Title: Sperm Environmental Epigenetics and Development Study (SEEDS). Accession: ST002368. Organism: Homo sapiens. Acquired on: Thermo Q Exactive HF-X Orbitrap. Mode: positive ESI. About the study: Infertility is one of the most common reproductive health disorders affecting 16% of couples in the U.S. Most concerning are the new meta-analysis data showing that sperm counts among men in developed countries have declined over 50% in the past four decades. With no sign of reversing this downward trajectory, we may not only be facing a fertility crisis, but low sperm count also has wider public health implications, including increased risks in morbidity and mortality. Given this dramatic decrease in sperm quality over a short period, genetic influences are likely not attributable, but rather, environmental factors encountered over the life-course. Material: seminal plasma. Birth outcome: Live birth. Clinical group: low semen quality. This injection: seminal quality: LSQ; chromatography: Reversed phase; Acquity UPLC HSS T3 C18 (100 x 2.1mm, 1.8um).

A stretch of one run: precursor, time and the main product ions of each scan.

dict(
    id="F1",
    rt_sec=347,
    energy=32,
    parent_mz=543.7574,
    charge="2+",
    mz=[84.0445,84.0809,86.0963,101.0711,102.0553,110.0716,129.1023,130.0503,140.0707,147.0765,156.0775,187.1449,201.1244,203.1019,215.1402,217.0841,231.0975,234.1086,641.0084,641.3311,647.0093,647.3422],
    int=[86,46,84,42,27,81,37,67,15,100,25,16,28,40,20,17,29,79,21,19,40,28]
)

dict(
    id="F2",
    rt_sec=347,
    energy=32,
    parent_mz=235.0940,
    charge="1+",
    mz=[179.1083,220.9869,235.0941],
    int=[5,5,100]
)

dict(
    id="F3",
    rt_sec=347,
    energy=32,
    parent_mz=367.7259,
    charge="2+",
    mz=[51.5059,84.0811,87.0554,88.0393,110.0719,139.0865,156.0770,192.1453,256.1860,279.1911,327.6996,336.2545,350.2086,350.6999,351.2042,359.2103,367.7288,420.3081,465.3333,475.3122,579.3780,580.3859],
    int=[8,23,31,25,36,7,100,7,18,20,15,21,10,51,15,9,12,8,12,8,34,11]
)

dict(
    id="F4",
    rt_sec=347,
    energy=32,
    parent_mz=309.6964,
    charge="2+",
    mz=[83.0603,84.0446,84.0808,86.0965,110.0714,136.0762,156.0770,182.0818,218.8678,247.1108,247.1790,256.1857,256.6877,263.9030,279.1873,287.7017,288.2041,292.1271,293.1142,334.2346,419.3194,489.3115],
    int=[9,9,13,53,21,24,11,10,9,11,9,100,36,8,9,75,23,28,19,25,7,8]
)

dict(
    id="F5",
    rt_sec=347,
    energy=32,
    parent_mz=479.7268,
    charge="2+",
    mz=[72.0808,74.0598,84.0444,84.0810,88.0397,110.0716,127.0870,129.1026,141.1022,156.0770,169.0979,186.1239,187.1077,201.1243,203.1027,214.1188,239.1510,434.2675,532.2723,604.3259,647.3041,746.3694],
    int=[50,11,21,23,14,57,14,35,20,23,18,100,10,12,9,31,11,39,44,12,23,41]
)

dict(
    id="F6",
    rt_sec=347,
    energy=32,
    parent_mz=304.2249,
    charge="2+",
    mz=[60.0811,69.0698,72.0812,84.0814,85.0286,86.0967,98.0970,103.1239,112.1130,127.1231,202.8735,215.9424,218.8703,220.8840,227.1284,436.2725],
    int=[22,20,30,75,100,24,52,43,49,43,28,27,66,43,25,62]
)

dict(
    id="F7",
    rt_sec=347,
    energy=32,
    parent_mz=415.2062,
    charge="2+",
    mz=[72.0809,78.8484,84.0800,84.2584,88.0391,110.0707,129.1021,141.1024,169.0982,186.1238,201.1220,223.1617,263.8884,312.1658,403.2290],
    int=[100,21,24,17,20,31,59,25,26,85,38,20,21,27,57]
)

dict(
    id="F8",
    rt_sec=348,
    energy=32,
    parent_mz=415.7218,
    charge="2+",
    mz=[72.0809,84.0442,84.0811,86.0963,87.0556,88.0393,110.0717,118.0853,127.0863,129.1032,141.1030,169.0987,186.1240,201.1233,214.1184,239.1512,240.1327,287.1364,355.1355,403.2279,518.2600,617.3162],
    int=[100,15,30,20,14,23,31,11,12,41,22,22,97,18,29,26,16,15,11,47,20,30]
)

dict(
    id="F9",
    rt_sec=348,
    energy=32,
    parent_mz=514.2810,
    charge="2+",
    mz=[72.0809,84.0445,84.0812,86.0965,101.0712,110.0715,129.0664,129.1021,130.0502,136.0759,156.0770,201.1236,239.1510,240.0962,511.9582,512.2983,550.3063,550.6345,585.3196,604.6555,604.9945,681.4041],
    int=[32,65,18,50,17,100,32,28,11,73,25,31,15,17,12,11,13,15,11,11,12,11]
)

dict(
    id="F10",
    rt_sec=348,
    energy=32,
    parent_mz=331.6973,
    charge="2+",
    mz=[60.0558,70.0652,74.3520,110.0717,112.0870,133.5893,135.7817,156.0776,156.5913,175.1187,215.6951,312.1774,313.2758,313.6875,314.1872,315.1961,322.6921,323.1947,331.6987],
    int=[6,25,4,15,9,9,5,14,7,30,7,30,7,56,21,6,100,37,62]
)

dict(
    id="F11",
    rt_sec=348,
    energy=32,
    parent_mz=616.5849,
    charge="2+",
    mz=[86.0965,110.0715,120.0816,129.1030,130.0497,136.0754,156.0768,182.0820,247.1111,606.0094,610.3088,613.0134,753.3614],
    int=[19,100,9,18,10,42,14,10,11,8,12,13,8]
)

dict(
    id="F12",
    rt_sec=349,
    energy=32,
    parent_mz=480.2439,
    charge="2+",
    mz=[70.0653,72.0809,84.0448,84.0810,86.0967,88.0396,110.0720,127.0867,129.1021,141.1030,169.0978,186.0860,186.1238,201.1248,214.1184,239.1507,462.2546,532.2693,533.2788,647.2977,746.3646,747.3644],
    int=[7,45,11,14,10,16,21,13,17,20,17,6,100,11,29,7,16,37,9,18,37,12]
)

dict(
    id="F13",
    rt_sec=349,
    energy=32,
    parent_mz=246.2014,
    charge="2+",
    mz=[58.0656,70.0656,84.0807,85.0282,112.1127,165.9013,168.9252,183.9125,185.9284,187.0969,187.6434,199.9429,200.1080,201.9229,203.9389,209.1597,213.9594,217.9543,231.9706,237.6884,238.1902,363.2644],
    int=[12,7,16,40,19,6,10,100,18,16,6,38,5,25,18,9,35,54,18,53,13,20]
)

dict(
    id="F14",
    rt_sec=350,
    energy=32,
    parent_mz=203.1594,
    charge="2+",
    mz=[72.0813,84.0807,84.9596,112.1122,129.1388,145.1173,159.1151,170.9892,185.0053,185.1479,189.0004],
    int=[7,5,4,54,100,4,8,6,7,5,17]
)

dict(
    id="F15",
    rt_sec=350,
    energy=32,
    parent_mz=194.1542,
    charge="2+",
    mz=[69.9341,72.0810,84.9595,87.9445,88.9532,103.9394,104.9488,105.9557,115.9401,129.9558,132.1097,134.9592,135.0437,145.1179,147.9660,159.1158,161.9828,162.0130,164.1261,165.9764,171.1535,185.1492],
    int=[10,17,52,14,12,62,10,10,13,12,17,24,29,19,100,16,14,13,14,32,12,41]
)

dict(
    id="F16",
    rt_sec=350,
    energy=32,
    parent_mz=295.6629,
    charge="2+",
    mz=[84.0448,84.0807,110.0720,120.0814,130.0501,156.0783,166.0875,190.6220,208.8832,218.8696,236.8788,241.1463,248.8993,250.8947,262.8987,263.8993,264.1467,268.9035,272.6578,295.6626,306.2071,313.2014],
    int=[23,18,36,21,50,17,25,16,18,16,18,14,11,18,12,13,12,15,42,100,24,14]
)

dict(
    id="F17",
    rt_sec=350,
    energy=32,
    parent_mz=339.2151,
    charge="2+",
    mz=[84.0447,84.0809,110.0709,156.0766,196.1464,255.6905,256.1866,257.1919,278.6971,279.1882,279.6934,287.7023,288.1962,307.6975,310.7032,311.2091,321.7001,330.2099,336.2550,337.2563,339.2162,491.3209],
    int=[7,66,19,11,9,8,20,12,8,49,9,6,8,30,37,8,7,9,30,7,100,7]
)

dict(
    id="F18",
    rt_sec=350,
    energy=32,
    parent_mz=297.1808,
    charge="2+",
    mz=[84.0809,103.0385,265.0198,266.9943,279.1706,281.0518,283.0305,288.1752,288.6768,299.0619,300.0627],
    int=[10,3,7,4,5,21,17,19,5,100,6]
)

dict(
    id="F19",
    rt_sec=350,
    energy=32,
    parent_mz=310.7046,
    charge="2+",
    mz=[84.0808,86.0965,87.1004,103.0398,110.0715,136.0767,147.0771,156.0773,222.1569,234.1933,248.1897,256.7040,257.1943,257.6961,280.1936,288.7101,289.2132,296.9203,310.7042,336.2547,337.2554,491.3238],
    int=[7,68,6,8,19,14,10,12,8,8,16,8,100,24,10,97,29,10,10,33,6,16]
)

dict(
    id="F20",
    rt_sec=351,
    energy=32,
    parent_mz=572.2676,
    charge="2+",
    mz=[84.0444,84.0809,86.0970,101.0708,110.0714,120.0812,127.0870,129.1027,130.0496,136.0760,141.1029,147.0768,156.1036,169.0978,186.1239,201.1243,214.1203,234.1092,565.9473,643.3295,750.3826,750.8629],
    int=[43,42,27,14,95,28,19,57,54,15,27,74,21,19,100,23,22,33,20,16,64,32]
)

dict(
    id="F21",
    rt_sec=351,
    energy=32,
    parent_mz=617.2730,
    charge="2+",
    mz=[86.0961,101.0705,110.0717,129.1027,130.0508,136.0752,139.7959,147.0768,149.1541,152.1680,156.0775,187.1442,209.1432,546.6035,581.8945],
    int=[19,10,100,21,10,29,7,12,7,7,22,11,8,11,9]
)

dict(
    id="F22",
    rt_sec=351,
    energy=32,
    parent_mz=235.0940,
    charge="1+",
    mz=[84.9597,174.9924,204.9836,207.0538,220.9852,235.0938],
    int=[13,5,7,8,8,100]
)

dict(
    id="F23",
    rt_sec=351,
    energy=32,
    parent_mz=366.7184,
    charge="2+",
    mz=[70.0653,72.0808,84.0815,87.0558,88.0394,110.0720,156.0766,227.6583,255.1773,278.1828,287.1793,287.6841,300.1877,326.6880,334.2407,335.6882,349.6922,350.1945,358.2113,366.7145,463.3169,577.3591],
    int=[8,10,16,32,22,32,100,9,22,17,16,9,18,11,11,8,27,12,12,10,11,35]
)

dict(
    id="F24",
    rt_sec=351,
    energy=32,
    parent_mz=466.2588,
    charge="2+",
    mz=[72.0808,74.0601,84.0443,84.0809,86.0965,102.0544,110.0720,129.1024,140.0705,147.1127,168.0664,185.0916,203.1027,215.1391,226.1199,231.0975,243.1348,261.1560,360.2255,459.2887,466.2523,701.4227],
    int=[31,29,25,20,19,19,20,42,31,16,18,16,100,19,15,74,23,36,24,16,15,44]
)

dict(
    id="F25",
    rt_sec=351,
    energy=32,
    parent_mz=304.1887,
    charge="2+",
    mz=[60.0811,85.0285,97.1014,125.0964,143.1069,144.1017,227.1281,245.1385,249.1778,258.1835,281.1862],
    int=[11,100,5,19,6,4,31,5,5,4,9]
)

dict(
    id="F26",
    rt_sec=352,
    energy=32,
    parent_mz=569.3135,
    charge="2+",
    mz=[84.0446,84.0804,86.0966,101.0716,110.0716,129.1026,132.1017,197.1284,201.1237,229.1185,242.1472,243.1342,251.1521,629.6567,635.3435,666.3600,672.3585,672.6870,673.0243,678.3543,715.0376,715.3696],
    int=[68,23,77,26,100,36,17,13,57,13,9,11,8,9,10,9,18,14,12,14,12,16]
)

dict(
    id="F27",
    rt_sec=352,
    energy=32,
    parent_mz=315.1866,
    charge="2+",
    mz=[72.0809,95.0603,110.0713,112.1119,252.1780,254.3217,261.1868,261.6844,270.1895,270.6906,283.0520,293.1916,293.6927,301.0599,430.3087,431.3169],
    int=[4,24,20,3,4,4,15,6,100,33,7,63,23,22,8,3]
)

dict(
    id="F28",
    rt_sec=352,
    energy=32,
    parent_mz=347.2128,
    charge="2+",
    mz=[52.8707,84.0811,156.0765,268.0813,301.0889,337.8481,338.2080,347.2170,547.3237],
    int=[15,100,20,16,23,15,30,81,17]
)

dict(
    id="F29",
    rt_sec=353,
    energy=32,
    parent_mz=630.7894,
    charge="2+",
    mz=[101.0706,110.0713,110.0964,111.0736,129.1020,130.0492,136.0756,147.0759,186.1237,237.1248,416.2551,550.2922,555.9536,556.2872,621.2937,621.5278,625.5512,625.7909,626.0359,727.3682,730.3285,737.2992],
    int=[20,100,9,11,20,15,28,12,18,13,8,8,8,11,15,10,19,18,12,9,8,8]
)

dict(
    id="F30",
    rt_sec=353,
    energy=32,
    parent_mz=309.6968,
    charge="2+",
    mz=[84.0809,110.0716,130.0864,156.0768,222.1602,247.1817,255.1782,256.1862,256.6871,264.1833,264.6852,277.6876,278.1812,278.6824,286.6945,287.1871,287.6890,309.6969,334.2378,443.3022,463.3140,489.3076],
    int=[42,12,9,6,5,3,7,24,7,23,6,4,42,13,7,14,5,100,21,4,4,5]
)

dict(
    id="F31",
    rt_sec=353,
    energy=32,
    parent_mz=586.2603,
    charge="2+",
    mz=[84.0445,84.0810,86.0965,88.0393,110.0715,120.0808,129.1023,141.1026,156.1030,175.1196,201.1237,229.1200,253.0910,462.2478,472.2037,472.7049,577.2720,577.7548,586.2605,714.3413,829.3518,943.4092],
    int=[5,5,19,5,37,5,7,6,6,10,43,6,7,11,13,5,14,7,100,11,5,7]
)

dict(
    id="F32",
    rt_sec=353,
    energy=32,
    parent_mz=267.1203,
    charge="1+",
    mz=[84.0814,120.0817,242.8023,267.1207],
    int=[5,13,5,100]
)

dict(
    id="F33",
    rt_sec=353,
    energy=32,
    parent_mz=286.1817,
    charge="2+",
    mz=[70.0652,72.0808,84.0807,86.0964,116.0707,143.1180,143.1414,171.1124,188.0692,189.0715,203.1025,239.1501,256.1789,278.1812,369.2592],
    int=[26,5,5,14,100,38,3,9,6,9,5,13,13,6,8]
)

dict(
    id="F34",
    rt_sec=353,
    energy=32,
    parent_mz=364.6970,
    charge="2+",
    mz=[70.0656,107.0492,110.0721,123.0435,147.0441,165.0549,290.1828,302.7861,304.6730,313.1834,313.6873,319.1853,327.1819,334.2355,336.1859,336.6881,341.6953,342.1947,352.2475,355.6939,364.6974,501.1972],
    int=[16,10,12,18,20,26,20,11,10,69,33,12,19,12,100,30,17,9,14,18,70,10]
)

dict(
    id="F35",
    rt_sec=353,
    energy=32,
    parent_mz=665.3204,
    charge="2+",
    mz=[101.0710,110.0716,120.0811,129.1025,130.0498,133.0612,195.0880,244.0958,276.1541,442.2691,470.2398,490.2161,582.7820,583.2800,591.7979,599.2866,647.2991,647.8062,656.3173,656.8138,665.3212,800.3839],
    int=[5,30,5,25,3,12,3,5,8,13,3,19,9,4,3,4,5,5,60,36,100,5]
)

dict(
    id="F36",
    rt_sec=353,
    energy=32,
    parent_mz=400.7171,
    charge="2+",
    mz=[70.0655,84.0447,84.0809,110.0719,112.0882,112.6105,129.1026,138.0901,156.1020,222.6562,230.6346,285.1356,286.6451,287.1764,313.6616,315.2000,322.1833,341.1390,378.7215,379.2229,388.1914,424.1858],
    int=[14,16,18,44,8,8,14,8,10,9,12,9,11,12,9,9,33,10,100,34,9,16]
)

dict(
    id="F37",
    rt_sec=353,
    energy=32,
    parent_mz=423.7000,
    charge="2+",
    mz=[70.0650,72.0806,84.0452,84.0802,86.0965,88.0383,110.0712,118.8514,120.0807,129.1021,334.2381,352.2487,353.2510,406.2942,495.9398],
    int=[15,25,11,7,24,10,34,8,17,11,30,100,9,67,9]
)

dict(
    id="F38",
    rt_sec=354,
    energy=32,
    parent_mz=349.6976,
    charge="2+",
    mz=[70.0653,84.0810,110.0710,112.1126,126.0550,132.5889,141.3145,167.1194,181.1152,184.0853,195.1121,213.1253,243.6399,244.1404,292.1677,331.1852,389.2163,448.3834,519.9287,574.6042],
    int=[100,13,9,6,8,10,7,6,28,9,21,14,22,7,13,7,41,6,7,7]
)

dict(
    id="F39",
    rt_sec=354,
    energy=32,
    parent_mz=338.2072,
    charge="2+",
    mz=[84.0806,110.0714,129.1034,147.3893,156.0771,264.1832,278.1815,302.7945,338.2043],
    int=[99,56,35,29,51,40,72,44,100]
)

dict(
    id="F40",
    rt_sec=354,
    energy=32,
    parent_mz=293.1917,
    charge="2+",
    mz=[72.9372,84.9588,95.0602,110.0706,230.8892,248.9041,261.1878,261.9044,270.1887,270.6905,279.9175],
    int=[7,8,14,18,10,9,14,7,100,30,9]
)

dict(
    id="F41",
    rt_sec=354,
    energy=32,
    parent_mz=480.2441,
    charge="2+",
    mz=[70.0651,72.0809,84.0447,84.0808,86.0963,110.0713,127.0872,129.1030,136.0770,141.1021,156.0778,169.0982,186.1239,214.1196,462.2518,464.9012,465.2285,532.2653,596.3105,596.8051,647.2947,746.3705],
    int=[16,71,30,23,23,66,16,22,20,22,15,28,100,29,41,31,15,45,22,30,23,47]
)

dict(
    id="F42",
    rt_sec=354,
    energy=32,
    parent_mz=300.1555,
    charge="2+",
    mz=[56.2723,86.0969,89.0599,104.3609,125.3596,133.0863,197.1279,248.1773,282.0531,283.1770,284.0342,286.0278,302.0590,302.7761],
    int=[14,17,42,14,13,29,12,13,72,48,34,19,100,22]
)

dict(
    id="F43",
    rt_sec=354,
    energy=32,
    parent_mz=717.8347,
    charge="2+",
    mz=[110.0720,129.1027,138.0559,157.0977,196.1446,212.1061,571.2950,695.8444,696.3336,855.9081,856.4175],
    int=[58,27,9,9,10,8,15,100,32,16,26]
)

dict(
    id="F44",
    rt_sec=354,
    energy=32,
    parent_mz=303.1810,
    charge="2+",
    mz=[72.0805,83.0599,110.0714,114.1013,156.0771,239.1639,248.1700,248.6687,250.1839,257.1764,257.6744,271.1723,271.6722,279.7094,280.1073,280.1774,280.6788,294.1739,303.1797,386.2676,390.2928,449.3446],
    int=[5,4,31,8,9,10,38,18,9,32,8,34,15,13,4,82,26,9,100,4,4,4]
)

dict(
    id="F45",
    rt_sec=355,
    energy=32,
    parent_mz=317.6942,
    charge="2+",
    mz=[61.1817,64.1679,67.0449,71.3735,84.0805,110.0714,120.0810,121.0835,156.0766,157.0800,266.1617,277.9830,284.1706,290.6775,299.2018,299.6853,300.1895,308.6880,309.1933,315.1949,317.6940,626.9747],
    int=[13,11,13,14,39,94,100,42,49,13,16,11,15,16,12,23,13,30,17,16,56,12]
)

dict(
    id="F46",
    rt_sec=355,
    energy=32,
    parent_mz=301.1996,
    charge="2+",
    mz=[60.9863,62.8153,69.0699,72.0811,84.0438,84.0812,86.0965,129.1024,130.1038,137.0473,147.8597,148.0607,199.1807,242.1878,283.0487,285.0341,302.7990,303.0567,341.2567,375.2233,488.3064,597.1425],
    int=[4,4,6,5,4,15,100,56,5,6,4,7,9,11,18,6,7,7,5,12,18,4]
)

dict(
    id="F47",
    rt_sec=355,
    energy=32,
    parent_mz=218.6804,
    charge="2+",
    mz=[72.0806,84.0805,84.9597,99.0801,130.1116,130.6143,144.1094,173.0475,175.0018,183.9123,187.0003,188.9695,190.9967,191.0589,201.0470,201.1631,204.9681,205.0121,206.9798,210.1649,302.7950,365.2788],
    int=[18,5,11,7,19,6,17,17,9,5,29,10,15,13,17,8,7,100,14,10,8,19]
)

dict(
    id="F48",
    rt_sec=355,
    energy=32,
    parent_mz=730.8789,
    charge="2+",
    mz=[120.0809,129.1024,157.0968,167.0820,185.0923,197.1035,214.1249,222.1238,240.1341,253.1178,279.1446,296.1238,314.1343,590.8259,604.8234,605.3201,664.3586,678.3581,678.8558,721.8788,730.8827,892.4529],
    int=[30,33,2,3,3,3,3,4,5,4,2,2,2,3,7,3,4,6,3,3,100,4]
)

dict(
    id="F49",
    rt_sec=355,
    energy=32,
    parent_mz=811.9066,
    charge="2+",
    mz=[120.0809,129.1026,730.8823,731.3736,742.8831,743.3719,743.8583,751.8862,752.3792,763.8864,769.8856,770.3816,775.8870,776.3821,784.8933,785.3874,793.8999,794.3966,802.8920,803.3972,803.8921,892.4561],
    int=[42,20,22,16,93,68,18,17,14,17,30,22,33,26,55,44,27,21,100,84,28,13]
)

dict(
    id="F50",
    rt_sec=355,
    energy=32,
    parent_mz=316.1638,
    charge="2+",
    mz=[86.0965,101.0710,110.0715,120.0810,121.0845,156.0770,162.0917,173.1283,207.1131,221.1033,235.1081,248.1144,249.0987,266.1255,267.1090,284.1342,397.2204,484.2511],
    int=[5,5,13,100,7,30,3,6,8,3,3,3,6,4,8,3,4,9]
)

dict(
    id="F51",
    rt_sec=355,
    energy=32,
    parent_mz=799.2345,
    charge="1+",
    mz=[70.0653,84.0445,84.0813,86.0964,110.0719,239.1504,553.0427,799.2321],
    int=[7,10,8,8,17,10,5,100]
)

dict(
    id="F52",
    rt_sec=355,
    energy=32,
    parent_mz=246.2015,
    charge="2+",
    mz=[58.0656,70.0655,84.0809,85.0286,112.1127,114.0553,131.0493,167.9184,168.9253,183.9124,185.9289,187.0967,199.9438,200.1093,201.9212,203.9387,213.9592,217.9548,231.9693,237.6884,238.1899,363.2656],
    int=[11,12,10,48,15,9,11,8,10,100,8,23,29,15,29,13,35,48,22,35,10,11]
)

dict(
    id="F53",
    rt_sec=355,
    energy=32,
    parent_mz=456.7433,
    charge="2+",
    mz=[70.0650,72.0806,84.0443,84.0807,86.0968,88.0392,104.8696,110.0714,111.5362,129.1022,136.0750,141.1014,201.1230,202.1293,266.1594,342.6858,383.7138,416.2600,456.7411,684.3546],
    int=[19,15,17,31,52,9,7,74,8,40,12,11,100,12,14,9,19,12,39,20]
)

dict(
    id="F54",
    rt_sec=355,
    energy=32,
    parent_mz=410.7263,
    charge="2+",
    mz=[67.2705,72.0807,77.1824,84.0444,84.0806,86.0962,92.9045,110.0709,112.0865,121.6617,129.1026,130.0519,179.8399,189.2630,294.1677,297.1056,378.7439,394.0791,410.7227,476.2529],
    int=[26,61,30,54,95,88,27,100,30,27,64,38,29,31,56,51,30,30,75,38]
)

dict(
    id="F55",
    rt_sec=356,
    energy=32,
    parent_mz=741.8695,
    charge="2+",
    mz=[120.0810,129.1024,185.4473,588.2269,601.8162,607.3067,615.8135,616.3140,675.3501,675.8461,689.3549,689.8486,698.3542,698.8503,710.8709,711.3748,724.3435,732.8718,733.3602,733.8337,741.8740,872.4772],
    int=[4,4,1,2,1,1,3,2,2,1,1,1,4,2,2,1,1,4,4,1,100,1]
)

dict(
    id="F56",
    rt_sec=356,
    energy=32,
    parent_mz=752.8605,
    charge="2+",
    mz=[110.0715,129.1023,132.1024,136.0752,209.1403,237.1264,243.1344,402.1766,700.8398,721.8630,722.8552,723.3398,728.8547,729.3359,734.8467,735.3388,737.8586,738.3394,743.8602,744.3478,744.8315,752.8630],
    int=[17,3,2,2,2,4,2,2,2,2,3,2,3,3,2,3,8,4,8,11,4,100]
)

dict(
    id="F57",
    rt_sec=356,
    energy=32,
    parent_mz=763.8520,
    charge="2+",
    mz=[267.0692,378.1031,393.1851,709.8389,718.8380,719.3311,724.8387,725.3282,730.8508,731.3309,733.8444,734.3347,739.8451,740.3338,745.8328,746.3346,748.8489,749.3373,754.3804,754.8488,755.3389,763.8543],
    int=[2,3,6,1,4,2,4,4,2,2,9,6,8,7,2,2,18,10,2,14,10,100]
)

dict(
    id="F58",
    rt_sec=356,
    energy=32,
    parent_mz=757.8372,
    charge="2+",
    mz=[129.1024,371.2039,702.3294,705.3179,711.3318,718.3238,718.8188,724.8105,727.3165,727.8203,733.3353,733.8308,734.3142,739.8340,740.3261,742.3428,742.8322,743.3184,748.3517,748.8333,749.3260,757.8425],
    int=[21,8,6,6,6,7,8,8,6,6,15,22,9,16,6,21,28,10,16,44,23,100]
)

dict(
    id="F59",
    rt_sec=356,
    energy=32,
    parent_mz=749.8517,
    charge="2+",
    mz=[120.0815,129.1028,695.8345,701.8287,704.8315,705.3372,706.3262,710.8342,711.3325,716.8455,717.3383,719.8449,720.3350,725.8445,726.3351,731.8458,732.3350,734.8514,735.3358,740.8528,741.3375,749.8561],
    int=[1,5,1,1,2,1,1,4,2,2,1,4,3,5,3,2,2,11,5,10,6,100]
)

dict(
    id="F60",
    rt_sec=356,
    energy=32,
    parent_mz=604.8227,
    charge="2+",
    mz=[84.0445,84.0809,102.0549,129.1024,130.1060,157.0972,185.0922,197.1026,214.1260,222.1237,240.1345,434.2606,540.3038,548.2816,581.8226,590.8271,591.3226,595.8187,596.3141,604.8239,640.3385,969.5076],
    int=[4,13,2,28,2,2,2,2,2,3,4,2,2,2,2,10,5,9,5,100,2,2]
)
